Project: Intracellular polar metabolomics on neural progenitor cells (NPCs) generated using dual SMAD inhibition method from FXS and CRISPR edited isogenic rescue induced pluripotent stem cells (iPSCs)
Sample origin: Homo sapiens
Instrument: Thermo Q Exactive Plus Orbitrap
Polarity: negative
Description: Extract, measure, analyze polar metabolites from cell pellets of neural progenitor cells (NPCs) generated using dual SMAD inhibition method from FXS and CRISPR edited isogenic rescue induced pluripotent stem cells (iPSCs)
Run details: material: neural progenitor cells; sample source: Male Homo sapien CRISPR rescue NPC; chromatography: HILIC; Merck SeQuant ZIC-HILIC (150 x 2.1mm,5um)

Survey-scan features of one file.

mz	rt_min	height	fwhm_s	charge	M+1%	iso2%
219.088	7.36	8.4e4	7	-	-	-
180.077	7.36	8.3e4	6	-	-	-
319.006	7.36	8.1e4	7	-	-	-
188.093	7.36	7.8e4	6	-	-	-
147.055	7.36	7.2e4	13	-	-	-
283.030	7.36	2.1e5	9	-	-	-
124.050	7.38	4.9e5	10	-	-	-
293.176	7.38	3.4e5	13	1	25	-
169.833	7.38	2.7e5	16	-	-	-
136.890	7.38	2.2e5	20	-	-	-
328.169	7.38	1.7e5	9	1	27	35
120.019	7.38	1.7e5	6	-	-	-
94.003	7.38	1.7e5	6	-	-	-
166.061	7.38	1.6e5	9	-	-	-
206.030	7.38	1.3e5	10	-	-	-
171.831	7.38	1.3e5	13	-	-	-
137.046	7.38	1.2e5	6	-	-	-
151.061	7.38	1.2e5	6	-	-	-
218.104	7.38	9.9e4	9	-	-	-
170.832	7.38	9.9e4	13	-	-	-
154.959	7.38	8.7e4	43	-	-	-
230.904	7.38	8.7e4	9	-	-	-
146.054	7.38	8.4e4	6	-	-	-
229.072	7.38	7.8e4	12	-	-	-
126.018	7.38	7.4e4	27	-	-	-
417.180	7.38	6.9e4	11	1	25	31
464.861	7.38	6.8e4	13	-	-	-
239.003	7.38	1.1e5	7	-	-	-
211.931	7.40	5.6e5	14	-	-	-
134.864	7.40	4.5e5	21	-	-	-
166.834	7.40	4.0e5	24	-	-	-
212.928	7.40	3.7e5	13	-	-	-
260.998	7.40	2.5e5	7	-	-	-
262.996	7.40	2.3e5	7	-	-	-
168.831	7.40	2.2e5	14	-	-	-
136.862	7.40	2.2e5	39	-	-	-
170.023	7.40	1.3e5	9	-	-	-
203.056	7.40	1.1e5	10	-	-	-
175.024	7.40	1.0e5	13	-	-	-
88.003	7.40	1.0e5	7	-	-	-
228.064	7.40	9.8e4	5	-	-	-
305.045	7.40	9.5e4	11	1	10	-
228.009	7.40	9.3e4	16	-	-	-
182.824	7.40	6.8e4	9	-	-	-
193.815	7.40	6.7e4	7	-	-	-
165.836	7.43	4.5e5	27	-	-	-
180.033	7.43	1.1e5	7	-	-	-
140.871	7.43	1.0e5	13	-	-	-
135.894	7.43	9.6e4	9	-	-	-
336.899	7.43	5.1e5	23	-	-	-
313.908	7.43	2.5e5	22	-	-	-
314.905	7.45	4.6e5	23	-	-	-
163.839	7.45	4.6e5	26	-	-	-
378.152	7.45	3.8e5	9	1	21	-
78.958	7.45	3.7e5	7	-	-	-
138.874	7.45	3.0e5	13	-	-	-
136.876	7.45	2.7e5	13	-	-	-
362.027	7.45	2.1e5	10	-	-	-
187.072	7.45	1.6e5	20	-	-	-
217.058	7.45	1.5e5	6	-	-	-
156.042	7.45	1.3e5	19	-	-	-
150.886	7.45	1.2e5	14	-	-	-
295.026	7.45	9.3e4	10	-	-	-
178.072	7.45	9.2e4	14	-	-	-
112.922	7.45	9.1e4	19	-	-	-
315.905	7.45	9.0e4	20	-	-	-
338.895	7.45	8.3e4	21	-	-	-
418.112	7.46	1.2e5	14	1	13	39
389.019	7.46	7.0e4	11	-	-	-
144.869	7.48	5.6e5	7	-	-	-
94.981	7.48	2.5e5	6	-	-	-
267.035	7.48	2.3e5	11	-	-	-
152.883	7.48	1.1e5	29	-	-	-
262.784	7.48	9.8e4	13	-	-	-
110.925	7.48	9.8e4	20	-	-	-
333.916	7.48	8.3e4	20	-	-	-
266.804	7.48	7.4e4	23	-	-	-
371.136	7.48	1.7e5	11	1	23	-
441.000	7.48	1.3e5	13	1	21	-
207.068	7.50	2.4e5	16	-	-	-
371.009	7.50	8.6e4	10	-	-	-
219.034	7.50	7.6e4	10	-	-	-
270.798	7.50	6.9e4	17	-	-	-
174.946	7.52	3.0e5	17	-	-	-
249.024	7.52	8.0e4	16	-	-	-
223.028	7.52	6.7e4	14	-	-	-
217.082	7.57	2.8e5	11	-	-	-
196.065	7.57	2.3e5	17	-	-	-
484.880	7.57	1.7e5	16	-	-	-
288.916	7.57	1.1e5	19	-	-	-
320.092	7.57	8.0e4	13	-	-	-
328.925	7.58	1.2e5	11	-	-	-
112.984	7.60	6.3e5	67	-	-	-
248.054	7.60	2.8e5	19	-	-	-
148.863	7.60	2.4e5	19	-	-	-
430.836	7.60	2.2e5	11	-	-	-
197.957	7.60	1.7e5	14	-	-	-
132.945	7.60	1.3e5	16	-	-	-
294.888	7.60	1.3e5	13	-	-	-
388.892	7.60	1.2e5	15	-	-	-
199.953	7.60	9.3e4	9	-	-	-
378.089	7.60	9.0e4	13	-	-	-
155.946	7.60	6.9e4	7	-	-	-
366.886	7.60	4.4e5	16	-	-	-
508.813	7.60	1.5e5	10	1	35	29
312.899	7.60	1.5e5	14	-	-	-
346.891	7.62	6.9e5	13	-	-	-
198.954	7.62	6.8e5	16	-	-	-
115.002	7.62	6.7e5	19	-	-	-
78.958	7.62	5.8e5	13	-	-	-
197.022	7.62	5.6e5	16	-	-	-
268.902	7.62	4.1e5	18	-	-	-
348.888	7.62	2.9e5	14	1	25	-
311.902	7.62	2.3e5	13	-	-	-
286.880	7.62	1.4e5	7	-	-	-
348.876	7.62	1.2e5	13	-	-	-
143.047	7.62	1.2e5	26	-	-	-
119.024	7.62	1.0e5	6	-	-	-
126.902	7.62	1.0e5	17	-	-	-
444.864	7.62	9.1e4	14	1	24	-
278.929	7.62	8.6e4	20	-	-	-
328.062	7.62	7.6e4	11	-	-	-
365.889	7.62	2.0e5	14	-	-	-
412.825	7.62	1.1e5	11	1	32	-
288.877	7.62	7.7e4	10	-	-	-
293.891	7.64	1.9e5	13	-	-	-
270.899	7.64	1.9e5	20	-	-	-
94.003	7.64	1.7e5	6	-	-	-
260.918	7.64	1.4e5	20	-	-	-
424.856	7.64	1.1e5	11	-	-	-
367.886	7.64	9.4e4	16	-	-	-
550.770	7.64	9.3e4	11	1	48	40
352.858	7.64	8.4e4	11	-	-	-
346.879	7.65	2.8e5	13	-	-	-
379.082	7.65	2.5e5	18	1	13	-
247.061	7.65	7.2e4	20	-	-	-
431.835	7.65	6.5e4	11	-	-	-
290.088	7.67	5.9e5	11	1	14	-
129.892	7.67	5.6e5	14	-	-	-
82.945	7.67	5.6e5	33	-	-	-
176.056	7.67	5.5e5	9	-	-	-
134.882	7.67	3.4e5	17	-	-	-
329.923	7.67	2.6e5	20	-	-	-
121.032	7.67	2.5e5	17	-	-	-
199.019	7.67	2.2e5	16	-	-	-
171.077	7.67	1.9e5	33	-	-	-
103.002	7.67	1.9e5	22	-	-	-
279.039	7.67	1.8e5	13	1	14	34
396.865	7.67	1.3e5	19	1	33	20
347.891	7.67	1.2e5	13	-	-	-
120.028	7.67	8.1e4	9	-	-	-
166.017	7.67	7.3e4	9	-	-	-
234.921	7.67	6.2e5	19	-	-	-
257.925	7.67	3.1e5	19	-	-	-
442.867	7.67	1.9e5	13	-	-	-
277.931	7.67	1.3e5	20	1	17	-
304.063	7.69	6.1e5	17	-	-	-
105.018	7.69	5.5e5	23	-	-	-
84.942	7.69	3.6e5	33	-	-	-
116.034	7.69	3.1e5	41	-	-	-
378.098	7.69	3.0e5	6	1	16	-
146.045	7.69	3.0e5	20	-	-	-
289.909	7.69	2.8e5	21	1	16	7
290.906	7.69	2.2e5	17	-	-	-
259.921	7.69	2.2e5	19	1	23	-
275.935	7.69	2.1e5	19	-	-	-
130.035	7.69	1.9e5	26	-	-	-
326.065	7.69	1.8e5	11	-	-	-
210.938	7.69	1.7e5	9	-	-	-
132.041	7.69	1.6e5	11	-	-	-
252.942	7.69	1.6e5	11	-	-	-
88.003	7.69	1.4e5	14	-	-	-
510.876	7.69	1.4e5	17	-	-	-
306.077	7.69	1.2e5	19	1	14	-
335.902	7.69	1.2e5	23	-	-	-
102.018	7.69	1.1e5	43	-	-	-
150.886	7.69	1.1e5	6	-	-	-
178.072	7.69	8.3e4	6	-	-	-
156.029	7.69	7.6e4	27	-	-	-
344.110	7.69	7.0e4	6	-	-	-
414.876	7.69	6.8e4	11	-	-	-
319.007	7.70	5.0e5	6	1	14	36
311.912	7.70	2.6e5	23	-	-	-
318.010	7.70	1.4e5	5	-	-	-
337.898	7.70	1.3e5	23	-	-	-
268.801	7.70	1.1e5	22	-	-	-
438.985	7.70	7.8e4	6	-	-	-
269.901	7.70	7.2e4	19	-	-	-
275.054	7.71	5.0e5	11	1	7	36
283.030	7.71	4.5e5	7	-	-	-
361.007	7.71	4.3e5	4	1	12	6
214.073	7.71	2.3e5	26	-	-	-
228.089	7.71	1.8e5	5	-	-	-
243.099	7.71	1.5e5	4	-	-	-
211.073	7.71	1.3e5	27	-	-	-
282.033	7.71	1.3e5	5	-	-	-
218.103	7.71	1.1e5	9	-	-	-
152.034	7.71	1.1e5	36	-	-	-
167.834	7.71	1.1e5	9	-	-	-
360.011	7.71	9.9e4	4	-	-	-
154.050	7.71	9.8e4	36	-	-	-
199.073	7.71	8.1e4	13	-	-	-
230.904	7.71	8.0e4	3	-	-	-
330.077	7.71	7.9e4	9	-	-	-
197.092	7.71	7.6e4	13	-	-	-
222.078	7.71	7.5e4	4	-	-	-
180.066	7.71	7.5e4	10	-	-	-
286.049	7.71	7.4e4	5	-	-	-
231.099	7.71	7.1e4	6	-	-	-
360.087	7.72	3.7e5	10	1	19	-
239.077	7.72	9.1e4	13	-	-	-
130.956	7.74	2.0e5	7	-	-	-
140.071	7.74	1.6e5	58	-	-	-
187.097	7.74	1.5e5	29	-	-	-
161.008	7.74	1.4e5	9	-	-	-
170.023	7.74	1.4e5	13	-	-	-
150.041	7.74	1.3e5	63	-	-	-
78.918	7.74	1.2e5	6	-	-	-
80.915	7.74	1.1e5	7	-	-	-
206.030	7.74	9.7e4	10	-	-	-
256.059	7.74	7.0e4	7	-	-	-
144.029	7.74	7.0e4	13	-	-	-
158.846	7.74	6.9e4	6	-	-	-
174.040	7.74	6.9e4	6	-	-	-
293.176	7.74	3.7e5	11	-	-	-
369.121	7.74	1.5e5	7	1	16	-
111.008	7.76	6.4e5	47	-	-	-
208.985	7.76	4.7e5	33	-	-	-
226.012	7.76	3.9e5	13	-	-	-
145.013	7.76	3.0e5	33	-	-	-
169.833	7.76	2.2e5	9	-	-	-
201.801	7.76	1.7e5	9	-	-	-
138.019	7.76	1.7e5	36	-	-	-
167.836	7.76	1.6e5	6	-	-	-
94.976	7.76	1.4e5	7	-	-	-
228.009	7.76	1.3e5	11	-	-	-
170.832	7.76	1.3e5	11	-	-	-
193.815	7.76	1.2e5	6	-	-	-
134.053	7.76	1.2e5	16	-	-	-
151.062	7.76	1.1e5	17	-	-	-
117.054	7.76	1.0e5	10	-	-	-
220.083	7.76	9.0e4	8	-	-	-
179.034	7.76	8.2e4	37	-	-	-
126.019	7.76	7.4e4	10	-	-	-
173.082	7.79	2.6e5	26	-	-	-
160.061	7.79	1.8e5	36	-	-	-
210.982	7.79	1.7e5	33	-	-	-
140.034	7.79	1.6e5	60	-	-	-
152.045	7.79	1.6e5	21	-	-	-
169.050	7.79	1.1e5	21	-	-	-
168.835	7.79	9.2e4	6	-	-	-
257.939	7.79	8.5e4	9	-	-	-
167.034	7.79	6.9e4	14	-	-	-
205.072	7.81	9.5e4	16	-	-	-
157.030	7.81	8.0e4	11	-	-	-
257.819	7.83	5.6e5	5	-	-	-
255.822	7.83	4.8e5	6	-	-	-
293.010	7.83	3.2e5	17	1	15	33
135.030	7.83	2.2e5	11	-	-	-
259.816	7.83	1.8e5	5	-	-	-
211.001	7.83	1.5e5	13	-	-	-
109.028	7.83	1.1e5	56	-	-	-
94.971	7.83	7.8e4	6	-	-	-
221.842	7.83	7.7e4	4	-	-	-
185.111	7.83	7.7e4	21	-	-	-
164.071	7.83	6.8e4	7	-	-	-
347.075	7.86	3.4e5	16	1	15	38
176.009	7.86	1.9e5	9	-	-	-
230.068	7.86	1.4e5	16	-	-	-
94.991	7.86	1.4e5	6	-	-	-
151.039	7.86	1.2e5	151	-	-	-
664.118	7.86	1.2e5	13	1	28	-
228.051	7.86	9.4e4	13	-	-	-
229.000	7.86	7.5e4	13	-	-	-
212.020	7.86	7.2e4	7	-	-	-
193.065	7.86	7.1e4	6	-	-	-
130.040	7.88	6.8e5	23	-	-	-
105.045	7.88	4.9e5	21	-	-	-
186.078	7.88	4.3e5	23	-	-	-
187.062	7.88	3.0e5	23	-	-	-
198.078	7.88	3.0e5	23	-	-	-
213.089	7.88	2.0e5	23	-	-	-
108.038	7.88	1.8e5	17	-	-	-
164.046	7.88	1.7e5	24	-	-	-
188.057	7.88	1.7e5	21	-	-	-
156.056	7.88	1.5e5	16	-	-	-
158.071	7.88	1.5e5	11	-	-	-
204.088	7.88	1.4e5	17	-	-	-
132.037	7.88	1.3e5	33	-	-	-
72.008	7.88	1.3e5	14	-	-	-
177.040	7.88	1.3e5	24	-	-	-
199.062	7.88	1.3e5	24	-	-	-
148.014	7.88	1.2e5	26	-	-	-
230.104	7.88	1.1e5	11	-	-	-
89.013	7.88	1.1e5	16	-	-	-
185.045	7.88	9.3e4	24	-	-	-
162.030	7.88	9.0e4	11	-	-	-
157.086	7.88	8.4e4	19	-	-	-
142.040	7.88	8.2e4	10	-	-	-
153.055	7.88	7.5e4	13	-	-	-
122.054	7.88	7.0e4	9	-	-	-
259.091	7.89	1.0e5	8	1	10	-
147.067	7.91	4.1e5	21	-	-	-
123.019	7.91	1.4e5	26	-	-	-
107.036	7.91	9.5e4	6	-	-	-
93.044	7.91	9.4e4	21	-	-	-
245.043	7.91	9.9e4	13	-	-	-
135.970	7.93	2.3e5	60	-	-	-
292.016	7.93	2.0e5	10	-	-	-
111.044	7.93	9.1e4	9	-	-	-
163.049	7.93	8.9e4	6	-	-	-
307.115	7.93	1.1e5	13	1	11	-
298.114	7.95	5.1e5	13	1	11	-
141.979	7.95	1.5e5	13	-	-	-
137.939	7.95	1.1e5	17	-	-	-
136.039	7.95	8.2e4	14	-	-	-
172.969	7.95	8.2e4	11	-	-	-
154.959	7.95	7.7e4	11	-	-	-
157.051	7.98	6.8e5	21	-	-	-
136.050	7.98	6.4e5	20	-	-	-
120.056	7.98	5.8e5	21	-	-	-
108.019	7.98	5.6e5	10	-	-	-
81.044	7.98	5.2e5	17	-	-	-
159.067	7.98	5.0e5	21	-	-	-
124.050	7.98	4.9e5	19	-	-	-
123.055	7.98	4.9e5	24	-	-	-
175.062	7.98	4.7e5	23	-	-	-
93.008	7.98	4.5e5	27	-	-	-
150.066	7.98	4.2e5	20	-	-	-
110.035	7.98	4.1e5	19	-	-	-
82.040	7.98	4.0e5	17	-	-	-
137.035	7.98	3.9e5	26	-	-	-
189.077	7.98	3.7e5	23	-	-	-
149.045	7.98	3.3e5	20	-	-	-
162.066	7.98	3.3e5	20	-	-	-
172.062	7.98	3.3e5	21	-	-	-
78.965	7.98	3.1e5	19	-	-	-
130.061	7.98	2.9e5	10	-	-	-
202.073	7.98	2.9e5	23	-	-	-
177.077	7.98	2.8e5	21	-	-	-
160.051	7.98	2.8e5	21	-	-	-
100.039	7.98	2.6e5	66	-	-	-
99.019	7.98	2.5e5	10	-	-	-
146.071	7.98	2.3e5	19	-	-	-
190.073	7.98	2.3e5	21	-	-	-
94.003	7.98	2.2e5	4	-	-	-
138.066	7.98	2.2e5	17	-	-	-
184.062	7.98	2.1e5	27	-	-	-
116.024	7.98	2.1e5	11	-	-	-
119.024	7.98	2.0e5	23	-	-	-
108.055	7.98	2.0e5	10	-	-	-
135.055	7.98	2.0e5	21	-	-	-
151.050	7.98	2.0e5	36	-	-	-
183.067	7.98	1.9e5	21	-	-	-
150.030	7.98	1.8e5	6	-	-	-
120.019	7.98	1.8e5	11	-	-	-
116.927	7.98	1.8e5	21	-	-	-
210.078	7.98	1.8e5	24	-	-	-
201.077	7.98	1.8e5	21	-	-	-
185.082	7.98	1.8e5	23	-	-	-
139.050	7.98	1.6e5	21	-	-	-
166.061	7.98	1.6e5	21	-	-	-
200.093	7.98	1.5e5	10	-	-	-
174.066	7.98	1.4e5	20	-	-	-
111.055	7.98	1.4e5	9	-	-	-
97.039	7.98	1.4e5	19	-	-	-
138.030	7.98	1.4e5	24	-	-	-
165.077	7.98	1.3e5	14	-	-	-
203.093	7.98	1.3e5	16	-	-	-
161.082	7.98	1.2e5	21	-	-	-
119.060	7.98	1.2e5	16	-	-	-
135.066	7.98	1.2e5	11	-	-	-
191.093	7.98	1.2e5	10	-	-	-
162.077	7.98	1.1e5	17	-	-	-
178.061	7.98	1.1e5	17	-	-	-
203.056	7.98	1.1e5	14	-	-	-
113.034	7.98	1.0e5	16	-	-	-
238.108	7.98	9.2e4	33	-	-	-
79.029	7.98	9.2e4	6	-	-	-
153.030	7.98	9.1e4	30	-	-	-
176.082	7.98	8.3e4	7	-	-	-
100.003	7.98	8.2e4	10	-	-	-
178.072	7.98	8.2e4	16	-	-	-
118.003	7.98	8.0e4	11	-	-	-
180.077	7.98	7.8e4	13	-	-	-
189.041	7.98	7.8e4	7	-	-	-
90.970	8.00	3.6e5	53	-	-	-
144.056	8.00	3.2e5	20	-	-	-
133.040	8.00	2.5e5	21	-	-	-
155.946	8.00	2.5e5	16	-	-	-
146.035	8.00	2.3e5	21	-	-	-
225.089	8.00	2.1e5	17	-	-	-
212.094	8.00	1.8e5	20	-	-	-
156.943	8.00	1.6e5	14	-	-	-
191.057	8.00	1.4e5	23	-	-	-
194.939	8.00	1.4e5	14	-	-	-
164.082	8.00	1.3e5	16	-	-	-
166.017	8.00	1.3e5	13	-	-	-
239.105	8.00	1.3e5	5	-	-	-
169.051	8.00	1.2e5	6	-	-	-
